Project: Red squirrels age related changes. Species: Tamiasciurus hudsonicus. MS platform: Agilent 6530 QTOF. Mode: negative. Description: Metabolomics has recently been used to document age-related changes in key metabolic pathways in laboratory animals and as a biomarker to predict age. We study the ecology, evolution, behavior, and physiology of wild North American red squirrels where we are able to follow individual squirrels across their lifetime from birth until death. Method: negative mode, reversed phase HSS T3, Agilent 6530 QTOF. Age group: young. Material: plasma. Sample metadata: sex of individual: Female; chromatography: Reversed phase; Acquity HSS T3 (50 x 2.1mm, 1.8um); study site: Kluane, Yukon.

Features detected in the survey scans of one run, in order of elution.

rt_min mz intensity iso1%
20.14 481.171 1.7e3 -
20.14 119.908 1.6e3 -
20.15 430.317 1.2e4 27
20.16 287.612 2.4e3 40
20.16 205.840 2.3e3 -
20.17 289.122 2.3e3 -
20.17 173.926 1.6e3 -
20.18 116.928 1.1e4 -
20.18 556.249 4.1e3 -
20.19 101.935 1.7e3 -
20.20 558.248 1.9e3 41
20.20 162.839 1.9e3 -
20.21 257.177 3.9e3 17
20.21 634.266 2.6e3 -
20.22 277.145 8.0e3 15
20.22 335.221 2.1e3 26
20.23 391.285 8.4e3 27
20.23 607.353 1.8e3 56
20.24 568.286 1.8e3 -
20.25 379.211 2.8e3 -
20.25 679.359 1.8e3 -
20.28 471.259 6.4e3 29
20.28 387.220 1.8e3 -
20.29 243.196 3.3e3 -
20.29 491.231 2.0e3 37
20.31 175.023 2.7e3 -
20.31 215.165 2.8e3 -
20.32 379.247 3.7e3 27
20.32 466.257 2.6e3 26
20.35 401.233 4.2e3 30
20.35 333.208 1.7e3 18
20.36 383.187 1.9e3 37
20.36 283.191 3.5e3 18
20.36 495.262 1.9e3 37
20.38 447.261 7.5e3 -
20.39 398.227 2.1e3 -
20.39 783.455 1.9e3 49
20.40 678.371 8.8e3 40
20.41 609.364 3.2e3 37
20.41 485.149 9.9e3 34
